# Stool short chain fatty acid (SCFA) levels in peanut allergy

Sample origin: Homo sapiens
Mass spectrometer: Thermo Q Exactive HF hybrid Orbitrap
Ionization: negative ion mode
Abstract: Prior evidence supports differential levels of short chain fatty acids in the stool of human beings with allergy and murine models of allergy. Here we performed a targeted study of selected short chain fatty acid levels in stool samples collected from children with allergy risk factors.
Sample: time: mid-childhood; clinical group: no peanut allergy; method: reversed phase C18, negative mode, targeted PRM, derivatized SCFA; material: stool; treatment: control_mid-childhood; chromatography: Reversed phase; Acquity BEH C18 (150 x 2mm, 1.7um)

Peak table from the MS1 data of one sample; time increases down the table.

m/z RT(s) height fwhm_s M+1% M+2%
301.0122 377 5.8e3 6 - -
291.1105 377 1.4e4 6 - -
310.1051 377 7.5e3 3 - -
294.1293 377 2.2e4 3 - -
278.1151 377 2.1e4 3 - -
332.9327 378 7.2e3 13 - -
174.8284 378 6.0e3 5 - -
237.9077 378 5.8e3 6 - -
219.9312 378 5.6e3 6 - -
347.1375 378 1.1e4 3 - -
322.1526 378 9.3e3 3 - -
334.0818 378 8.3e3 3 - -
174.9156 378 6.2e3 2 - -
374.1476 378 1.3e4 4 - -
206.0570 378 1.2e4 3 - -
298.1049 378 8.0e3 3 - -
323.1002 378 7.4e3 2 - -
252.9957 378 6.0e3 4 - -
233.9106 378 5.9e3 4 - -
287.0790 379 1.6e4 3 - -
320.1184 379 1.4e4 3 - -
207.9840 379 7.8e3 8 - -
202.9971 379 5.6e3 8 - -
307.0028 379 6.3e3 6 - -
161.0449 379 6.2e3 7 - -
156.9246 379 5.8e3 12 - -
164.8969 379 1.4e4 65 - -
343.1054 380 8.7e3 3 - -
314.8745 380 7.5e3 55 - -
211.9181 380 9.1e3 61 - -
318.0503 380 8.9e3 3 - -
250.0472 380 2.5e4 3 - -
208.0362 380 8.6e3 3 - -
350.0612 380 8.3e3 3 - -
198.8850 380 6.2e3 6 - -
200.9329 380 5.8e3 4 - -
267.8873 380 5.5e3 15 - -
279.1103 381 1.2e4 3 - -
194.8554 381 8.9e3 58 - -
359.8718 381 5.8e3 13 - -
345.0694 381 7.7e3 2 - -
173.0026 381 5.7e3 6 - -
161.9023 381 7.3e3 57 - -
276.9920 381 7.0e3 2 - -
248.9994 381 6.7e3 30 - -
197.9399 381 6.1e3 11 - -
163.0394 381 5.8e3 7 - -
252.9968 381 5.7e3 3 - -
182.9882 382 6.5e3 11 - -
307.0028 382 6.2e3 3 - -
341.9062 383 6.0e3 4 - -
231.0088 383 5.8e3 1 - -
252.0265 383 6.2e3 4 - -
237.8976 383 5.9e3 4 - -
388.1005 383 1.1e4 4 - -
191.9307 383 5.5e3 10 - -
235.9898 384 1.7e4 2 - -
207.9841 384 7.7e3 5 - -
302.9914 384 6.7e3 22 - -
225.1073 384 6.3e3 13 - -
294.0737 384 6.2e3 2 - -
218.8536 384 5.9e3 11 - -
207.0084 385 6.4e3 40 - -
221.0242 385 5.8e3 8 - -
281.0059 385 5.7e3 5 - -
191.1445 385 7.3e3 2 - -
252.9967 385 6.7e3 5 - -
290.9914 385 6.1e3 8 - -
331.0819 386 1.8e4 3 - -
186.8876 386 1.1e4 64 - -
411.8555 386 6.3e3 12 - -
242.8748 386 6.4e3 19 - -
216.8691 386 6.0e3 13 - -
327.8598 386 6.4e3 19 - -
197.0565 386 6.3e3 2 - -
168.9804 387 7.5e3 62 - -
360.0457 387 6.4e3 2 - -
317.8308 387 7.1e3 62 - -
332.9225 387 6.1e3 12 - -
309.9138 387 5.8e3 4 - -
197.0428 387 5.5e3 4 - -
388.1118 388 1.5e4 3 - -
195.9243 389 6.2e3 21 - -
327.0587 389 6.9e3 3 - -
386.1477 390 1.6e4 2 - -
227.9982 390 5.9e3 7 - -
165.0551 390 7.6e3 47 - -
308.9984 390 6.6e3 20 - -
246.9366 390 5.8e3 6 - -
181.9372 390 5.7e3 16 - -
257.9193 391 5.5e3 10 - -
160.9821 391 5.9e3 42 - -
210.9834 391 5.6e3 5 - -
233.9106 391 5.9e3 17 - -
291.1104 392 7.5e3 2 - -
156.9151 392 6.8e3 21 - -
243.9265 392 5.5e3 9 - -
206.0570 392 2.5e4 3 - -
334.0818 392 1.8e4 3 - -
236.8779 392 7.0e3 15 - -
236.0677 392 5.6e3 2 - -
344.1105 392 2.4e4 3 - -
336.0789 392 5.8e3 2 - -
217.0128 392 5.5e3 14 - -
277.0946 393 7.0e3 2 - -
492.1822 393 6.0e3 5 - -
235.9904 393 1.6e4 3 - -
152.9777 393 7.1e3 63 - -
252.9971 393 6.4e3 4 - -
267.8874 393 5.5e3 2 - -
174.9976 394 8.2e3 29 - -
235.8615 394 1.6e4 2 - -
254.0785 394 7.5e3 4 - -
185.0063 394 6.7e3 35 - -
336.0415 394 6.3e3 3 - -
184.8968 394 6.9e3 34 - -
429.8604 394 6.5e3 36 - -
409.1373 395 1.8e4 3 - -
236.9123 395 6.1e3 12 - -
187.8939 396 6.5e3 5 - -
404.1584 396 6.1e3 3 - -
212.9107 396 6.0e3 19 - -
238.0834 396 2.8e4 2 - -
230.9000 396 5.6e3 21 - -
337.1161 396 8.4e3 3 - -
370.8871 396 5.8e3 7 - -
332.9327 396 5.8e3 16 - -
174.8284 397 5.6e3 15 - -
252.9968 397 6.0e3 2 - -
280.0944 397 1.8e4 3 - -
235.9901 397 1.6e4 6 - -
362.1002 397 1.1e4 3 - -
316.0944 397 8.4e3 3 - -
289.9062 398 3.0e4 3 - -
291.9032 398 1.9e4 3 - -
301.9318 398 8.3e3 2 - -
309.9638 399 2.4e4 3 - -
299.1154 399 2.2e4 3 - -
299.9349 399 2.0e4 3 - -
236.8780 399 6.2e3 11 - -
492.1822 399 5.5e3 9 - -
211.0462 399 1.6e4 3 - -
302.0788 399 6.1e3 2 - -
345.8648 399 5.9e3 8 - -
168.0021 399 6.6e3 38 - -
168.9056 399 6.0e3 3 - -
171.0269 399 5.6e3 6 - -
174.9971 399 1.1e4 17 - -
320.9042 399 5.6e3 5 - -
321.9121 400 6.5e3 5 - -
257.9193 400 6.2e3 17 - -
449.2277 400 1.8e4 3 - -
266.1151 400 7.4e3 3 - -
180.8123 400 6.6e3 15 - -
202.9182 400 5.5e3 10 - -
422.2087 400 1.9e4 3 - -
402.1175 400 1.5e4 3 - -
424.2057 401 6.6e3 2 - -
203.0135 401 5.7e3 2 - -
228.9030 401 8.2e3 12 - -
298.1049 401 6.7e3 3 - -
243.0096 401 5.9e3 28 - -
234.0523 401 2.3e4 3 - -
259.8564 401 6.0e3 12 - -
172.8315 402 6.5e3 16 - -
256.9554 402 6.1e3 30 - -
473.1548 402 6.1e3 2 - -
403.9674 402 5.6e3 1 - -
220.0727 403 1.2e4 2 - -
386.0306 403 1.0e4 2 - -
250.0837 403 7.5e3 2 - -
401.9699 403 6.3e3 2 - -
160.9821 403 6.5e3 9 - -
238.0470 403 2.3e4 3 - -
238.9948 403 7.8e3 34 - -
413.0174 403 7.2e3 3 - -
249.0325 404 7.3e3 6 - -
308.9984 404 7.2e3 7 - -
159.0656 404 6.1e3 22 - -
377.1951 404 5.7e3 2 - -
235.8635 404 1.5e4 2 - -
207.9841 404 7.6e3 19 - -
242.8749 404 5.7e3 6 - -
166.9262 405 8.2e3 54 - -
174.8286 405 6.1e3 10 - -
154.0139 405 1.3e4 5 - -
324.0843 405 7.3e3 3 - -
269.9264 405 6.0e3 23 - -
341.0048 405 5.9e3 9 - -
292.1309 406 1.2e4 3 - -
174.9982 406 7.7e3 5 - -
292.0582 406 7.8e3 4 - -
320.9042 406 5.7e3 2 - -
180.8123 406 5.6e3 5 - -
318.1059 406 1.1e4 5 - -
313.0322 406 6.2e3 41 - -
321.9431 406 5.6e3 4 - -
191.9315 406 5.6e3 2 - -
203.0135 407 5.8e3 6 - -
175.0182 407 5.6e3 7 - -
168.0021 407 6.0e3 8 - -
346.1244 407 9.6e3 2 - -
225.1074 407 8.4e3 5 - -
197.0566 407 8.0e3 2 - -
345.1250 407 7.1e3 4 - -
253.8271 407 6.1e3 13 - -
219.0450 407 5.9e3 7 - -
487.1706 408 1.3e4 3 - -
314.8746 408 6.1e3 6 - -
360.1402 408 8.9e3 3 - -
222.8993 408 6.7e3 11 - -
307.9169 408 6.2e3 9 - -
283.1326 408 9.3e3 5 - -
337.8896 408 5.8e3 7 - -
252.0629 409 1.5e4 5 - -
357.1212 409 7.3e3 3 - -
198.8851 409 5.5e3 7 - -
236.0870 409 1.2e4 3 - -
282.0929 409 8.6e3 2 - -
165.0300 409 1.1e4 3 - -
488.8296 409 6.8e3 16 - -
195.9068 409 5.5e3 6 - -
278.1151 410 1.2e4 3 - -
280.0945 410 1.1e4 3 - -
356.1373 410 6.6e3 1 - -
308.9986 410 6.1e3 6 - -
167.0708 410 5.8e3 4 - -
279.1103 410 8.1e3 1 - -
304.9872 410 6.0e3 5 - -
246.9367 410 5.5e3 4 - -
242.9899 410 7.4e3 32 - -
218.9885 410 1.2e4 32 - -
332.9328 410 5.7e3 10 - -
216.9371 411 1.1e4 64 - -
230.7662 411 2.9e4 10 - -
201.9322 411 1.1e4 47 - -
200.9193 411 8.7e3 62 - -
222.9836 411 8.4e3 5 - -
385.1702 411 8.3e3 1 - -
303.0279 411 8.2e3 1 - -
321.9431 411 7.6e3 1 - -
324.1118 411 6.5e3 1 - -
274.9966 411 1.3e4 8 - -
302.9916 411 1.0e4 5 - -
308.9167 411 9.4e3 65 - -
281.0059 411 7.5e3 4 - -
193.0503 411 7.3e3 32 - -
333.0187 411 6.6e3 6 - -
312.9963 412 2.3e4 5 - -
257.9193 412 7.4e3 1 - -
271.0017 412 1.4e4 3 - -
301.0121 412 1.3e4 8 - -
207.9843 412 8.6e3 7 - -
349.0135 413 2.0e4 2 - -
294.9539 413 1.9e4 92 - -
228.9086 413 1.6e4 3 - -
362.9417 413 1.3e4 2 - -
473.1135 413 1.8e4 3 - -
443.8662 413 1.8e4 1 - -
321.0321 413 1.8e4 4 - -
341.1268 413 1.3e4 4 - -
373.0110 413 1.3e4 2 - -
234.7615 413 2.6e4 10 - -
391.1103 413 2.5e4 3 - -
312.0846 413 2.4e4 3 - -
322.0223 413 2.3e4 4 - -
415.9861 413 2.1e4 4 - -
152.9962 413 1.5e4 3 - -
363.0296 413 1.5e4 4 - -
293.0309 413 1.5e4 4 - -
334.9980 413 1.2e4 4 - -
272.9810 413 1.2e4 5 - -
349.9955 413 1.2e4 5 - -
277.0972 414 2.8e4 5 - -
153.0521 414 2.8e4 4 - -
305.0011 414 2.8e4 5 - -
426.2104 414 2.7e4 3 - -
461.1775 414 2.6e4 3 - -
287.0329 414 2.6e4 3 - -
271.0215 414 1.8e4 6 - -
224.9213 414 1.7e4 7 - -
290.9916 414 1.4e4 3 - -
252.0752 414 2.9e4 4 - -
484.1240 414 2.5e4 5 - -
169.0915 414 2.2e4 3 - -
219.0086 414 2.1e4 4 - -
359.1041 414 2.0e4 2 - -
289.1208 414 2.0e4 3 - -
196.9468 414 2.0e4 6 - -
237.0355 414 1.8e4 7 - -
295.0286 414 1.7e4 4 - -
178.9933 414 1.7e4 36 - -
254.9900 414 1.6e4 5 - -
331.0229 414 1.4e4 10 - -
224.9992 414 2.7e4 4 - -
282.0955 414 2.3e4 5 - -
346.0453 414 2.1e4 2 - -
235.9902 414 1.8e4 10 - -
306.9974 414 1.3e4 6 - -
186.8877 414 1.2e4 6 - -
224.0675 415 2.3e4 3 - -
494.0025 415 2.2e4 3 - -
483.1330 415 2.0e4 4 - -
184.9181 415 2.0e4 6 - -
299.0165 415 1.4e4 13 - -
422.1851 415 2.9e4 4 - -
250.9951 415 2.4e4 5 - -
357.0776 415 2.3e4 2 - -
209.9352 415 2.2e4 26 - -
201.9320 415 1.4e4 2 - -
285.0008 415 2.4e4 8 - -
264.9348 415 1.4e4 11 - -
226.9180 416 1.8e4 39 - -
279.9551 416 1.8e4 66 - -
212.9953 416 1.7e4 2 - -
192.8902 416 1.2e4 3 - -
396.8918 416 9.5e3 6 - -
223.9018 416 2.3e4 4 - -
276.0605 416 2.0e4 3 - -
209.9210 416 1.6e4 3 - -
233.9469 416 1.4e4 16 - -
439.8893 416 1.4e4 66 - -
195.0021 416 9.8e3 55 - -
343.8677 416 1.5e4 21 - -
200.9192 416 1.2e4 3 - -
174.9964 416 7.8e3 17 - -
352.9959 417 1.6e4 3 - -
326.0092 417 1.5e4 3 - -
477.0969 417 1.4e4 2 - -
332.9383 417 1.4e4 2 - -
254.9173 417 9.7e3 50 - -
150.9337 417 9.3e3 2 - -
291.8842 417 8.1e3 24 - -
420.9836 417 1.8e4 4 - -
193.9319 417 1.1e4 64 - -
399.9206 417 9.2e3 64 - -
265.0110 417 8.6e3 4 - -
236.7590 417 1.1e4 4 - -
223.7292 417 9.9e3 1 - -
170.9849 417 9.1e3 33 - -
281.0258 417 9.1e3 6 - -
298.1049 417 8.8e3 1 - -
226.8987 417 7.3e3 8 - -
185.0815 417 1.0e4 2 - -
195.9068 417 7.8e3 4 - -
233.9107 417 5.9e3 4 - -
198.9225 418 1.3e4 43 - -
175.9682 418 8.6e3 64 - -
195.0247 418 7.4e3 12 - -
292.9094 418 6.2e3 21 - -
233.0025 418 6.2e3 8 - -
196.9409 418 6.0e3 2 - -
171.9312 418 7.3e3 8 - -
424.8191 418 7.1e3 41 - -
164.8355 418 5.5e3 9 - -
235.8616 418 1.7e4 4 - -
219.8625 418 1.7e4 50 - -
247.9240 418 1.4e4 54 - -
343.9066 418 1.0e4 25 - -
249.9641 418 1.0e4 6 - -
233.0045 418 7.7e3 4 - -
168.9805 418 6.4e3 42 - -
158.0816 418 6.0e3 11 - -
213.1604 418 1.6e4 3 - -
240.9110 418 8.8e3 51 - -
333.8989 418 8.0e3 26 - -
314.9926 418 7.1e3 1 - -
318.8754 418 6.1e3 5 - -
281.0059 418 6.0e3 4 - -
150.9461 419 1.0e4 65 - -
221.8425 419 1.0e4 44 - -
152.9777 419 8.7e3 12 - -
330.8999 419 8.6e3 64 - -
259.8564 419 7.4e3 59 - -
180.9889 419 2.8e4 30 - -
160.8414 419 2.0e4 53 - -
293.8854 419 1.7e4 65 - -
372.9027 419 6.0e3 9 - -
154.9898 419 8.8e3 32 - -
307.8911 419 8.6e3 11 - -
311.8340 419 7.8e3 64 - -
265.0310 419 6.2e3 3 - -
172.8315 419 5.7e3 11 - -
182.9769 420 6.3e3 8 - -
188.1006 420 6.0e3 3 - -
168.9056 420 5.8e3 5 - -
213.0556 420 2.9e4 3 - -
280.0944 420 1.0e4 3 - -
171.9464 420 6.8e3 24 - -
269.9264 420 6.1e3 6 - -
295.8823 420 5.8e3 14 - -
159.8862 420 5.5e3 6 - -
159.9385 420 8.8e3 65 - -
174.9980 420 8.3e3 4 - -
235.8636 421 1.4e4 3 - -
174.8284 421 6.0e3 3 - -
184.8968 421 5.7e3 3 - -
253.8610 421 2.0e4 44 - -
203.8443 421 1.7e4 56 - -
361.8730 421 1.4e4 65 - -
